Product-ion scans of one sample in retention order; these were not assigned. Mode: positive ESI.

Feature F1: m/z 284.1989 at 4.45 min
284.1999 ... 62%
240.1367 ... 12%
212.1075 ... 28%
202.0885 ... 9%
199.0957 ... 20%
198.0911 ... 100%
188.0704 ... 11%
186.0596 ... 27%
185.0834 ... 17%
184.0728 ... 88%
183.0684 ... 18%
176.0713 ... 8%
175.0610 ... 15%
174.0555 ... 16%
172.0741 ... 37%
162.0547 ... 31%
160.0721 ... 21%
159.0672 ... 65%
158.0603 ... 30%
156.0757 ... 8%
146.0630 ... 10%
132.0423 ... 8%

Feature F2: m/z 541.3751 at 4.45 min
273.2040 ... 11%
272.2013 ... 100%
271.1887 ... 12%
270.1850 ... 100%

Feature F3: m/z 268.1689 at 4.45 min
199.0989 ... 3%
198.0911 ... 11%
186.0907 ... 9%
185.0831 ... 38%
184.0754 ... 100%
173.0820 ... 3%
172.0754 ... 20%
168.0789 ... 8%
159.0679 ... 38%

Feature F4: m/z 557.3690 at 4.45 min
302.1985 ... 3%
300.1852 ... 3%
290.1978 ... 4%
289.2051 ... 8%
288.1944 ... 48%
287.1851 ... 3%
286.1796 ... 46%
284.1987 ... 9%
273.2034 ... 12%
272.1999 ... 100%
271.1860 ... 15%
270.1839 ... 78%
258.2088 ... 3%
258.1166 ... 3%
237.0101 ... 3%
226.1182 ... 2%
210.0898 ... 2%
198.0946 ... 3%
197.0769 ... 3%
175.0629 ... 3%
174.0607 ... 2%
172.0771 ... 4%

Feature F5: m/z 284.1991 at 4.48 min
284.1984 ... 44%
240.1386 ... 15%
226.1211 ... 15%
212.1069 ... 21%
198.0898 ... 100%
188.0682 ... 23%
187.0546 ... 12%
186.0583 ... 37%
185.0801 ... 20%
184.0756 ... 88%
183.0676 ... 23%
176.0721 ... 14%
175.0624 ... 41%
174.0549 ... 19%
173.0811 ... 10%
172.0775 ... 44%
168.0793 ... 14%
162.0550 ... 30%
160.0714 ... 16%
159.0675 ... 88%
158.0585 ... 31%
146.0592 ... 19%

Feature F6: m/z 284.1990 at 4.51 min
284.1997 ... 34%
240.1365 ... 12%
212.1053 ... 10%
202.0889 ... 13%
199.0975 ... 10%
198.0911 ... 100%
197.0795 ... 8%
188.0696 ... 11%
186.0583 ... 22%
185.0809 ... 26%
184.0739 ... 88%
183.0670 ... 23%
176.0720 ... 8%
175.0657 ... 19%
174.0538 ... 12%
172.0748 ... 41%
162.0547 ... 32%
160.0712 ... 17%
159.0667 ... 67%
158.0607 ... 20%
156.0794 ... 9%
146.0600 ... 18%

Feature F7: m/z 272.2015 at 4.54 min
272.2015 ... 100%
270.1853 ... 41%
198.0894 ... 2%
187.0928 ... 1%
186.0876 ... 5%
185.0821 ... 11%
184.0754 ... 26%
175.0599 ... 2%
173.0802 ... 4%
172.0756 ... 19%
168.0795 ... 3%
160.0708 ... 4%
159.0678 ... 36%
158.0595 ... 1%
130.0627 ... 1%

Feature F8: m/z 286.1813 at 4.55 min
286.1810 ... 100%
284.2003 ... 17%
240.1373 ... 8%
226.1214 ... 5%
212.1046 ... 8%
200.1003 ... 5%
199.0944 ... 11%
198.0908 ... 47%
188.0681 ... 9%
186.0805 ... 13%
185.0806 ... 10%
184.0742 ... 41%
183.0681 ... 10%
176.0694 ... 8%
175.0613 ... 22%
173.0795 ... 7%
172.0750 ... 25%
162.0546 ... 21%
160.0725 ... 7%
159.0676 ... 66%
158.0592 ... 17%
146.0600 ... 4%

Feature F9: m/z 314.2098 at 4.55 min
314.2126 ... 100%
312.1889 ... 13%
298.2111 ... 10%
226.1178 ... 13%
216.1001 ... 14%
210.0894 ... 12%
202.0831 ... 17%
201.0696 ... 13%
200.1010 ... 13%
198.0890 ... 18%
188.0669 ... 9%
185.0815 ... 24%
184.0759 ... 25%
183.0670 ... 13%
175.0599 ... 39%
174.0551 ... 11%
173.0779 ... 19%
172.0791 ... 17%
160.0730 ... 40%
159.0665 ... 37%
158.0620 ... 11%
146.0585 ... 23%

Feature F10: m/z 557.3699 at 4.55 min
338.1685 ... 3%
298.2243 ... 2%
289.1869 ... 3%
288.1903 ... 26%
287.1825 ... 21%
286.1794 ... 81%
285.2009 ... 7%
284.1971 ... 16%
273.2054 ... 11%
272.1981 ... 94%
271.1863 ... 23%
270.1821 ... 100%
221.1422 ... 2%
211.0236 ... 3%
198.1010 ... 2%
186.0870 ... 5%
185.0889 ... 3%
172.0777 ... 2%
159.0676 ... 4%
144.0836 ... 3%

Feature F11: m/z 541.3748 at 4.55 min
273.2060 ... 8%
272.2003 ... 56%
271.1869 ... 14%
270.1845 ... 100%
185.0810 ... 2%

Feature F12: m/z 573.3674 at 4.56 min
368.1195 ... 3%
339.0364 ... 3%
299.2196 ... 8%
298.2194 ... 4%
289.2003 ... 10%
288.1959 ... 57%
288.0547 ... 3%
287.1849 ... 18%
286.1767 ... 100%
285.1982 ... 3%
284.1977 ... 19%
278.0144 ... 3%
273.1997 ... 6%
272.2000 ... 11%
270.1890 ... 4%
243.1030 ... 3%
202.0831 ... 4%
198.0949 ... 4%
172.0746 ... 8%
159.0660 ... 4%

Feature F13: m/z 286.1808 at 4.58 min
286.1813 ... 100%
284.2004 ... 49%
240.1378 ... 9%
212.1057 ... 14%
200.1019 ... 6%
199.0950 ... 12%
198.0906 ... 71%
188.0708 ... 8%
186.0833 ... 18%
185.0813 ... 18%
184.0743 ... 41%
183.0671 ... 9%
176.0707 ... 8%
175.0623 ... 25%
174.0557 ... 8%
173.0809 ... 8%
172.0747 ... 35%
162.0553 ... 21%
160.0727 ... 14%
159.0678 ... 93%
158.0592 ... 17%
130.0667 ... 6%

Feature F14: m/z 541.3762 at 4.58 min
273.2049 ... 9%
272.2012 ... 93%
271.1890 ... 17%
270.1861 ... 100%

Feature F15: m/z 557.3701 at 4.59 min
445.4777 ... 2%
336.6937 ... 3%
294.1964 ... 2%
289.2026 ... 12%
288.1966 ... 39%
287.1850 ... 23%
286.1798 ... 76%
285.2017 ... 11%
284.1988 ... 36%
274.1281 ... 2%
273.2049 ... 7%
272.2000 ... 97%
271.1884 ... 11%
270.1867 ... 100%
243.0934 ... 2%
198.0912 ... 5%
185.0837 ... 5%
181.1705 ... 2%
175.0628 ... 3%
160.0743 ... 2%

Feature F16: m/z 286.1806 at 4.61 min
286.1820 ... 100%
284.1998 ... 10%
240.1382 ... 6%
226.1212 ... 7%
212.1055 ... 6%
199.0946 ... 10%
198.0904 ... 58%
188.0701 ... 8%
186.0657 ... 11%
185.0819 ... 14%
184.0748 ... 41%
183.0679 ... 9%
176.0690 ... 6%
175.0614 ... 29%
174.0545 ... 7%
172.0746 ... 31%
162.0544 ... 19%
160.0719 ... 9%
159.0673 ... 51%
158.0583 ... 15%
147.0679 ... 6%
146.0586 ... 10%

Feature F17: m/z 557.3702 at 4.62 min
435.9774 ... 2%
288.1948 ... 23%
287.1838 ... 6%
286.1799 ... 48%
284.2007 ... 9%
273.2030 ... 23%
272.2010 ... 100%
271.1848 ... 6%
270.1865 ... 29%
186.0853 ... 3%
176.0765 ... 3%

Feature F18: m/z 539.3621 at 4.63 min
512.3084 ... 3%
334.0094 ... 3%
304.1966 ... 2%
298.2153 ... 3%
273.2008 ... 5%
272.1990 ... 100%
271.1914 ... 11%
270.1838 ... 80%
211.1445 ... 2%
89.0575 ... 3%

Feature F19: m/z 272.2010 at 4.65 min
272.2015 ... 100%
270.1844 ... 12%
198.0912 ... 1%
186.0884 ... 3%
185.0814 ... 4%
184.0755 ... 11%
175.0606 ... 1%
173.0798 ... 4%
172.0757 ... 17%
161.0743 ... 1%
160.0708 ... 3%
159.0684 ... 37%
158.0589 ... 1%
146.0591 ... 1%
130.0639 ... 1%

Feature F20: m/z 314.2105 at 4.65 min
314.2114 ... 100%
296.2009 ... 17%
226.1181 ... 5%
216.0992 ... 13%
212.1064 ... 12%
200.1063 ... 6%
198.0909 ... 13%
196.0723 ... 5%
188.0714 ... 10%
186.0830 ... 8%
185.0799 ... 10%
184.0728 ... 41%
176.0652 ... 5%
175.0599 ... 16%
174.0508 ... 9%
173.0793 ... 7%
172.0746 ... 31%
162.0559 ... 16%
160.0726 ... 17%
159.0670 ... 42%
158.0589 ... 13%
146.0543 ... 7%

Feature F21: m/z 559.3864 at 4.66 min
526.5878 ... 5%
516.3118 ... 5%
388.4122 ... 6%
371.1837 ... 3%
314.2161 ... 3%
300.2191 ... 3%
298.2158 ... 9%
289.2045 ... 13%
288.1958 ... 95%
286.1761 ... 15%
274.2042 ... 6%
273.2033 ... 30%
272.2015 ... 100%
271.2000 ... 6%
270.1834 ... 38%
255.2469 ... 3%
207.0519 ... 4%
185.0865 ... 3%
178.0355 ... 5%
174.0858 ... 3%
162.0562 ... 7%
159.0678 ... 3%

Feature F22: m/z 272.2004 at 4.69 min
272.2003 ... 100%
270.1834 ... 17%
201.0785 ... 1%
200.1035 ... 1%
198.0881 ... 1%
188.0747 ... 1%
187.0911 ... 1%
186.0735 ... 3%
185.0807 ... 5%
184.0735 ... 10%
176.0590 ... 1%
175.0603 ... 3%
173.0828 ... 3%
172.0744 ... 15%
169.0844 ... 1%
168.0815 ... 3%
160.0723 ... 4%
159.0662 ... 19%
158.0532 ... 1%
156.0751 ... 1%
143.0753 ... 1%
130.0698 ... 1%

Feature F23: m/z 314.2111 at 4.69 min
314.2088 ... 100%
296.2007 ... 11%
216.0990 ... 5%
212.1046 ... 7%
210.0913 ... 8%
202.0820 ... 5%
198.0878 ... 7%
196.0755 ... 6%
188.0667 ... 11%
186.0891 ... 7%
185.0839 ... 5%
184.0734 ... 31%
176.0674 ... 7%
175.0607 ... 13%
174.0546 ... 6%
172.0750 ... 36%
162.0526 ... 8%
160.0703 ... 14%
159.0661 ... 53%
158.0587 ... 12%
145.0514 ... 5%
130.0675 ... 6%

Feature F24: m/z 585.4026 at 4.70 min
549.3085 ... 2%
474.7599 ... 3%
467.3586 ... 3%
420.9355 ... 3%
329.2839 ... 2%
314.2097 ... 8%
300.1938 ... 8%
299.2188 ... 23%
298.2143 ... 100%
297.1900 ... 4%
296.3392 ... 2%
296.1985 ... 7%
289.2024 ... 15%
288.1953 ... 52%
286.1783 ... 3%
280.3040 ... 3%
270.1842 ... 2%
256.1842 ... 3%
172.0730 ... 3%
162.0478 ... 2%
153.0086 ... 2%
136.1173 ... 3%

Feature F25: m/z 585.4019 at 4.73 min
582.2517 ... 2%
503.6733 ... 3%
481.7162 ... 3%
421.2369 ... 3%
335.7350 ... 3%
314.2137 ... 8%
302.1760 ... 4%
300.2037 ... 4%
299.2175 ... 21%
298.2159 ... 100%
297.2071 ... 10%
296.1970 ... 15%
292.9948 ... 3%
291.1973 ... 3%
289.1971 ... 11%
288.1953 ... 60%
286.2074 ... 3%
285.2026 ... 3%
284.1916 ... 3%
263.1690 ... 2%
177.1096 ... 4%
172.0732 ... 2%

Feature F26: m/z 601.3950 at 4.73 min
595.3209 ... 5%
506.8397 ... 5%
431.2381 ... 4%
331.1607 ... 4%
316.2077 ... 4%
315.2144 ... 17%
314.2087 ... 100%
313.2153 ... 7%
312.1843 ... 7%
301.2017 ... 3%
299.2689 ... 4%
299.1146 ... 4%
298.2003 ... 7%
297.1885 ... 3%
289.2000 ... 14%
288.1944 ... 88%
261.1153 ... 3%
188.1077 ... 3%
185.0864 ... 4%
160.0680 ... 10%
159.0647 ... 3%
147.0676 ... 3%

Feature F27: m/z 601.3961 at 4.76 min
460.0579 ... 5%
326.1808 ... 4%
316.2195 ... 7%
315.2145 ... 37%
314.2108 ... 100%
312.1913 ... 5%
298.2191 ... 7%
296.2008 ... 4%
290.1980 ... 8%
289.1958 ... 18%
288.1964 ... 67%
268.1562 ... 5%
263.1177 ... 7%
225.1131 ... 5%
216.0819 ... 6%
212.0995 ... 6%
200.1041 ... 4%
185.0891 ... 4%
176.0680 ... 5%
160.0744 ... 11%
159.0680 ... 8%
146.0954 ... 7%

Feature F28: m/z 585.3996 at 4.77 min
393.1883 ... 5%
361.2309 ... 5%
351.1449 ... 4%
323.1372 ... 4%
315.2137 ... 4%
300.1898 ... 9%
299.2190 ... 22%
298.2151 ... 100%
297.3428 ... 6%
297.2102 ... 8%
296.1992 ... 18%
294.2185 ... 4%
290.1871 ... 4%
289.1998 ... 14%
288.1980 ... 59%
286.1822 ... 7%
272.2109 ... 4%
216.1194 ... 4%
211.0889 ... 5%
162.0642 ... 5%
160.0709 ... 5%
159.0760 ... 5%

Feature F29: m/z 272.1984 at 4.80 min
272.2008 ... 100%
270.1843 ... 19%
269.9041 ... 2%
246.1242 ... 4%
241.0804 ... 3%
240.1015 ... 2%
236.0202 ... 3%
199.1045 ... 3%
198.0960 ... 9%
186.0827 ... 7%
185.0832 ... 16%
184.0761 ... 34%
183.0544 ... 3%
175.0622 ... 16%
172.0730 ... 19%
168.0752 ... 7%
164.0667 ... 3%
160.0664 ... 10%
159.0687 ... 43%
158.0616 ... 3%

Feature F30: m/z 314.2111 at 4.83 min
314.2112 ... 100%
312.2028 ... 12%
296.2003 ... 8%
216.1031 ... 7%
212.1048 ... 4%
197.0754 ... 8%
196.0806 ... 7%
188.0708 ... 16%
186.0885 ... 12%
185.0847 ... 8%
184.0744 ... 45%
183.0646 ... 13%
176.0678 ... 7%
175.0630 ... 29%
174.0575 ... 8%
173.0807 ... 9%
172.0762 ... 42%
162.0536 ... 7%
160.0726 ... 10%
159.0660 ... 42%
158.0586 ... 13%
146.0607 ... 8%

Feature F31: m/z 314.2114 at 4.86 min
314.2110 ... 100%
312.2207 ... 10%
296.2035 ... 5%
216.1015 ... 8%
210.0843 ... 6%
202.0840 ... 5%
198.0925 ... 12%
196.0752 ... 8%
188.0698 ... 14%
186.0908 ... 6%
184.0743 ... 32%
176.0685 ... 6%
175.0597 ... 17%
174.0559 ... 7%
173.0790 ... 8%
172.0755 ... 28%
162.0543 ... 12%
160.0726 ... 11%
159.0679 ... 47%
158.0560 ... 15%
147.0654 ... 5%
146.0579 ... 8%

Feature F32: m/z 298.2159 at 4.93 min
298.2168 ... 100%
296.2007 ... 7%
226.1276 ... 4%
210.0893 ... 10%
203.0722 ... 2%
200.1050 ... 2%
199.0983 ... 2%
198.0920 ... 3%
186.0955 ... 7%
185.0807 ... 10%
184.0730 ... 23%
183.0688 ... 4%
182.0981 ... 2%
175.0627 ... 2%
173.0814 ... 7%
172.0746 ... 33%
169.0846 ... 2%
168.0809 ... 3%
160.0753 ... 8%
159.0670 ... 37%
158.0598 ... 2%
146.0567 ... 2%

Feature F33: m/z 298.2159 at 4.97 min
298.2165 ... 100%
296.2015 ... 4%
230.8005 ... 1%
228.1390 ... 2%
212.1087 ... 2%
210.0861 ... 2%
199.0954 ... 2%
198.0908 ... 3%
197.0859 ... 3%
196.0659 ... 1%
186.0897 ... 8%
185.0821 ... 15%
184.0752 ... 35%
173.0844 ... 5%
172.0764 ... 24%
170.0934 ... 1%
168.0820 ... 2%
160.0728 ... 4%
159.0670 ... 32%
158.0569 ... 1%
145.0542 ... 1%
130.0662 ... 2%

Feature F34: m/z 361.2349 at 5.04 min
361.2339 ... 100%
322.1634 ... 3%
274.1172 ... 2%
250.1097 ... 2%
249.1127 ... 4%
171.1340 ... 4%
154.1334 ... 2%
153.1293 ... 13%
135.1230 ... 3%
119.0565 ... 3%
115.0705 ... 3%
111.1116 ... 3%
107.0845 ... 3%

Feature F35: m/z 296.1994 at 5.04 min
296.1971 ... 37%
213.1029 ... 3%
212.1039 ... 4%
211.0990 ... 11%
210.0923 ... 11%
200.1170 ... 3%
199.0957 ... 9%
198.0875 ... 17%
196.0711 ... 7%
186.0932 ... 10%
185.0837 ... 64%
184.0757 ... 100%
183.0655 ... 4%
173.0769 ... 11%
172.0769 ... 28%
170.0577 ... 3%
168.0826 ... 22%
167.0765 ... 4%
160.0719 ... 8%
159.0681 ... 69%
146.0589 ... 5%
130.0684 ... 4%

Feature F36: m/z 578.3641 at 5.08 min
578.3654 ... 100%
576.3742 ... 8%
509.1420 ... 7%
468.1997 ... 12%
458.2674 ... 11%
421.2234 ... 5%
408.1914 ... 5%
319.1954 ... 8%
315.1994 ... 6%
314.2200 ... 7%
308.1998 ... 9%
300.1624 ... 8%
299.2025 ... 8%
298.2110 ... 13%
290.1646 ... 7%
286.1719 ... 8%
278.0994 ... 6%
244.1575 ... 7%
225.0838 ... 9%
177.1094 ... 16%
174.9782 ... 6%
89.0632 ... 11%

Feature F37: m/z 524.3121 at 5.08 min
476.2612 ... 8%
440.3926 ... 10%
381.2598 ... 74%
379.2420 ... 10%
378.2532 ... 7%
357.1879 ... 100%
331.1674 ... 14%
329.1493 ... 16%
317.1261 ... 7%
305.1302 ... 8%
225.0742 ... 9%
213.1120 ... 8%
211.1275 ... 67%
187.0599 ... 34%
183.0923 ... 16%
177.1178 ... 9%
172.1483 ... 8%
171.1371 ... 24%
166.0891 ... 8%
157.0482 ... 8%
144.0759 ... 22%
136.1173 ... 8%

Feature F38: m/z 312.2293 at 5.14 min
312.2316 ... 100%
310.2162 ... 18%
228.1351 ... 5%
226.1199 ... 4%
212.1066 ... 9%
210.0952 ... 7%
198.0900 ... 24%
196.0707 ... 4%
188.0735 ... 10%
186.0871 ... 9%
185.0837 ... 9%
184.0743 ... 22%
183.0700 ... 12%
175.0622 ... 29%
174.0565 ... 7%
173.0818 ... 9%
172.0754 ... 32%
162.0527 ... 6%
160.0712 ... 11%
159.0666 ... 56%
158.0613 ... 8%
146.0618 ... 5%

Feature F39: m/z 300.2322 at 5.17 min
300.2328 ... 100%
298.2172 ... 57%
198.0895 ... 3%
186.0876 ... 6%
185.0823 ... 14%
184.0753 ... 30%
173.0822 ... 4%
172.0759 ... 19%
168.0791 ... 3%
160.0701 ... 4%
159.0674 ... 30%
158.0553 ... 1%

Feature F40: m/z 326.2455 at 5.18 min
326.2469 ... 100%
324.2317 ... 29%
310.2063 ... 1%
238.1199 ... 2%
212.1017 ... 3%
210.0919 ... 2%
199.0934 ... 3%
198.0916 ... 27%
197.0766 ... 2%
190.0242 ... 2%
186.0947 ... 9%
185.0816 ... 8%
184.0742 ... 15%
183.0670 ... 4%
174.0826 ... 2%
173.0805 ... 8%
172.0749 ... 39%
162.0560 ... 3%
161.0773 ... 2%
160.0717 ... 4%
159.0678 ... 15%
146.0269 ... 8%

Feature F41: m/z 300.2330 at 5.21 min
300.2338 ... 100%
298.2179 ... 49%
198.0908 ... 2%
186.0891 ... 4%
185.0825 ... 11%
184.0760 ... 21%
173.0809 ... 4%
172.0754 ... 19%
168.0823 ... 3%
160.0712 ... 3%
159.0684 ... 28%

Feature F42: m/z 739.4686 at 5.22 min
739.4720 ... 30%
737.5067 ... 100%
736.4089 ... 8%
666.7696 ... 6%
648.3492 ... 6%
577.5541 ... 6%
575.4880 ... 9%
527.3186 ... 12%
419.7334 ... 8%
286.1827 ... 9%
210.1171 ... 10%
199.0860 ... 10%
177.1094 ... 11%
144.0835 ... 9%
138.9804 ... 9%
133.0868 ... 7%

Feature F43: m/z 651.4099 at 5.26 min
651.4145 ... 86%
649.4507 ... 100%
649.0795 ... 6%
603.3719 ... 5%
595.0711 ... 5%
586.3955 ... 5%
508.1025 ... 6%
359.2940 ... 5%
347.2184 ... 5%
335.9448 ... 9%
239.0868 ... 9%
211.1067 ... 7%
189.1579 ... 5%
171.1371 ... 13%
155.1051 ... 9%
154.1267 ... 7%
153.1311 ... 6%
149.0606 ... 6%
144.0834 ... 6%
99.0427 ... 7%
89.0572 ... 6%
81.0704 ... 8%

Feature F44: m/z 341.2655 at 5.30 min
322.2089 ... 18%
310.2285 ... 15%
282.1747 ... 20%
255.2363 ... 17%
252.1398 ... 17%
210.0842 ... 36%
200.1086 ... 21%
199.0884 ... 19%
198.0946 ... 21%
188.0638 ... 15%
183.0625 ... 16%
176.0707 ... 28%
175.0645 ... 36%
172.0715 ... 83%
170.0555 ... 16%
162.0506 ... 18%
160.0720 ... 29%
159.0661 ... 100%
158.0593 ... 27%
147.0674 ... 15%
135.1152 ... 15%
130.0658 ... 17%

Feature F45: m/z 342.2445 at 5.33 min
342.2427 ... 100%
340.2238 ... 24%
324.2290 ... 7%
266.1276 ... 4%
244.1332 ... 5%
238.1198 ... 7%
221.0947 ... 4%
201.1147 ... 5%
200.1035 ... 7%
198.0860 ... 17%
186.0900 ... 20%
184.0739 ... 19%
183.0625 ... 6%
176.0631 ... 4%
175.0650 ... 7%
173.0862 ... 4%
172.0741 ... 33%
160.0723 ... 9%
159.0679 ... 36%
158.0567 ... 14%
145.0491 ... 4%
83.0508 ... 5%

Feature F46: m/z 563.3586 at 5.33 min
563.3568 ... 100%
561.3824 ... 11%
559.9543 ... 4%
530.0005 ... 3%
496.6023 ... 3%
441.2624 ... 4%
437.2280 ... 5%
353.7339 ... 5%
329.1914 ... 4%
308.1998 ... 4%
289.1599 ... 4%
286.1804 ... 6%
276.1469 ... 3%
260.1682 ... 4%
250.1902 ... 3%
199.0950 ... 3%
177.1178 ... 3%
172.0981 ... 6%
166.0929 ... 4%
157.0801 ... 5%

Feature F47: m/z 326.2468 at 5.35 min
326.2473 ... 100%
324.2317 ... 38%
225.1136 ... 2%
224.1023 ... 2%
212.1067 ... 4%
210.0913 ... 1%
200.1063 ... 3%
199.0973 ... 4%
198.0894 ... 14%
190.0357 ... 1%
186.0906 ... 7%
185.0812 ... 7%
184.0744 ... 12%
183.0677 ... 4%
182.0911 ... 1%
174.0856 ... 1%
173.0812 ... 9%
172.0756 ... 31%
160.0719 ... 7%
159.0670 ... 14%
158.0577 ... 2%
145.0492 ... 2%

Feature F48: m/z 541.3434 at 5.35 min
541.3408 ... 100%
538.3389 ... 4%
482.2756 ... 4%
437.2948 ... 6%
396.2888 ... 6%
395.2713 ... 16%
393.1620 ... 5%
359.1976 ... 5%
358.2077 ... 5%
333.1935 ... 4%
316.2527 ... 7%
284.1591 ... 5%
244.1177 ... 5%
225.1412 ... 8%
212.1361 ... 6%
178.1118 ... 5%
177.1179 ... 8%
169.0596 ... 4%
166.0892 ... 6%
133.0854 ... 11%
102.0658 ... 7%
89.0632 ... 4%

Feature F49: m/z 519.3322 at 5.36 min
519.3321 ... 100%
517.3635 ... 17%
487.8065 ... 5%
462.2742 ... 3%
429.2942 ... 3%
364.1799 ... 3%
274.1382 ... 3%
271.2646 ... 3%
233.0715 ... 3%
217.1884 ... 3%
206.0439 ... 5%
203.1628 ... 3%
200.0946 ... 4%
196.0756 ... 5%
171.1365 ... 4%
167.1417 ... 8%
153.1232 ... 3%
150.1366 ... 5%
144.0794 ... 4%
135.1152 ... 5%
133.0928 ... 3%
101.0894 ... 3%

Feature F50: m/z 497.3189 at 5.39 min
497.3176 ... 100%
494.3041 ... 10%
463.2479 ... 8%
460.2209 ... 6%
402.1357 ... 13%
351.9261 ... 6%
286.2691 ... 12%
259.0695 ... 6%
174.0520 ... 13%
166.0892 ... 10%
163.1451 ... 8%
154.1304 ... 10%
111.0412 ... 16%
83.0450 ... 7%

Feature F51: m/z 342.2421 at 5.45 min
342.2423 ... 100%
340.2265 ... 20%
324.2301 ... 13%
254.1596 ... 5%
244.1296 ... 12%
230.1122 ... 11%
224.0999 ... 8%
214.1101 ... 6%
210.0925 ... 6%
200.1043 ... 12%
198.0952 ... 6%
196.0756 ... 8%
188.0731 ... 9%
186.0902 ... 19%
184.0741 ... 17%
176.0707 ... 5%
175.0596 ... 18%
174.0607 ... 6%
172.0755 ... 24%
160.0724 ... 14%
159.0681 ... 42%
158.0567 ... 6%

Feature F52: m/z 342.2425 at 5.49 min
342.2433 ... 100%
340.2328 ... 12%
324.2281 ... 5%
299.8307 ... 4%
256.1328 ... 4%
242.1368 ... 5%
240.1428 ... 5%
236.1073 ... 4%
214.0924 ... 10%
210.0982 ... 7%
200.0996 ... 6%
198.0886 ... 8%
188.0731 ... 4%
186.0817 ... 12%
185.0969 ... 4%
184.0730 ... 12%
176.0654 ... 6%
175.0641 ... 12%
172.0755 ... 26%
162.0562 ... 15%
160.0687 ... 7%
159.0669 ... 34%

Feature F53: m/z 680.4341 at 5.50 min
680.4249 ... 100%
678.4504 ... 35%
677.4443 ... 26%
675.6489 ... 6%
620.4627 ... 8%
502.2566 ... 14%
352.2603 ... 13%
351.2345 ... 36%
350.3129 ... 12%
342.2592 ... 14%
301.3557 ... 12%
288.1805 ... 13%
229.1080 ... 15%
180.1503 ... 11%
165.1127 ... 9%
163.0226 ... 12%
142.1768 ... 12%
111.0379 ... 33%
89.0570 ... 18%

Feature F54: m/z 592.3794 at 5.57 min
592.3858 ... 100%
590.3969 ... 16%
589.3894 ... 29%
509.2676 ... 6%
483.3403 ... 8%
450.0631 ... 8%
408.1789 ... 6%
351.2451 ... 10%
326.1801 ... 7%
309.1968 ... 14%
303.1407 ... 6%
296.2880 ... 6%
287.1434 ... 8%
263.2000 ... 8%
221.1234 ... 6%
188.0989 ... 6%
179.1342 ... 5%
151.0675 ... 10%
133.0855 ... 15%
89.0591 ... 9%

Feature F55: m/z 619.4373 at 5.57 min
619.4435 ... 100%
617.8791 ... 5%
617.3168 ... 3%
527.3483 ... 3%
497.3985 ... 4%
450.7530 ... 5%
430.3252 ... 4%
381.2346 ... 5%
371.1835 ... 4%
347.1833 ... 3%
293.2457 ... 4%
288.2137 ... 5%
238.0905 ... 3%
233.1106 ... 5%
87.0417 ... 5%

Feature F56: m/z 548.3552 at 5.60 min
548.3561 ... 100%
546.3681 ... 14%
545.3629 ... 14%
513.4619 ... 5%
487.3563 ... 9%
482.8078 ... 6%
433.1991 ... 5%
414.1759 ... 5%
407.2836 ... 9%
388.2484 ... 5%
363.1657 ... 6%
357.1829 ... 6%
287.1806 ... 5%
286.1791 ... 8%
274.1593 ... 5%
270.1844 ... 5%
258.1457 ... 5%
252.1501 ... 7%
211.1314 ... 10%
179.1512 ... 5%
125.0985 ... 8%
117.0895 ... 5%

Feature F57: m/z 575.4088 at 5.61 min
575.4106 ... 100%
549.9963 ... 9%
519.2701 ... 4%
426.2095 ... 4%
407.1785 ... 5%
380.1790 ... 9%
379.1656 ... 37%
327.1362 ... 3%
289.1992 ... 4%
288.1920 ... 5%
287.1757 ... 5%
286.1505 ... 7%
275.0677 ... 8%
245.1247 ... 5%
197.1303 ... 4%
98.0557 ... 5%

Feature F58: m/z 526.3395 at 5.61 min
526.3361 ... 100%
524.8043 ... 6%
523.3305 ... 6%
511.3307 ... 5%
510.3141 ... 12%
509.3220 ... 21%
500.3454 ... 9%
425.2231 ... 8%
385.2025 ... 7%
357.1831 ... 7%
327.1132 ... 6%
311.2849 ... 8%
286.1828 ... 9%
282.1795 ... 6%
259.1413 ... 7%
218.1288 ... 8%
197.0766 ... 6%
191.0917 ... 8%
177.1095 ... 10%
146.0951 ... 9%
135.1153 ... 12%

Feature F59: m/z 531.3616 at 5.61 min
527.3293 ... 10%
511.3237 ... 10%
337.0676 ... 8%
301.7106 ... 8%
270.1949 ... 8%
199.1661 ... 29%
181.1513 ... 16%
179.1396 ... 27%
171.1357 ... 48%
163.1469 ... 35%
161.1307 ... 56%
153.1271 ... 100%
149.1308 ... 9%
137.1324 ... 11%
135.1167 ... 40%
133.1002 ... 22%
111.0749 ... 8%
109.0965 ... 14%
107.0844 ... 15%
95.0828 ... 14%
93.0714 ... 12%
83.0833 ... 9%

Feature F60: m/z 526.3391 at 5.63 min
526.3381 ... 100%
509.3118 ... 6%
387.2188 ... 5%
383.1905 ... 3%
381.2741 ... 3%
272.2029 ... 4%
270.1841 ... 6%
260.1637 ... 8%
177.1092 ... 6%
87.0475 ... 7%

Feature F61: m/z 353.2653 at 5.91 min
353.2661 ... 45%
351.3398 ... 21%
313.2555 ... 21%
220.1760 ... 23%
214.1085 ... 19%
212.1079 ... 33%
200.1033 ... 30%
198.0887 ... 26%
186.0910 ... 62%
184.0727 ... 24%
172.0811 ... 84%
160.0819 ... 26%
159.0659 ... 100%
93.0712 ... 25%
86.0927 ... 30%

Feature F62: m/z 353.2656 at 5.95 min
353.2685 ... 10%
332.2170 ... 18%
254.1480 ... 19%
242.1698 ... 15%
228.1390 ... 22%
200.1037 ... 34%
186.0912 ... 42%
185.1210 ... 25%
184.0697 ... 20%
172.0715 ... 100%
161.0757 ... 19%
159.0737 ... 43%

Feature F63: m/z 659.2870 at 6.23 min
659.2818 ... 100%
628.3953 ... 5%
615.4561 ... 7%
505.2899 ... 6%
438.4279 ... 6%
351.9973 ... 8%
340.1989 ... 5%
311.2957 ... 6%
213.0001 ... 8%
177.1092 ... 6%

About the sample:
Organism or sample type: Pseudomonas aeruginosa
MS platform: microTOF LC
Preparation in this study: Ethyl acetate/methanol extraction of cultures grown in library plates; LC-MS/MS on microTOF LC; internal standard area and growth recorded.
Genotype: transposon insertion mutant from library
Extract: ethyl acetate/methanol
Strain: PA14
Project: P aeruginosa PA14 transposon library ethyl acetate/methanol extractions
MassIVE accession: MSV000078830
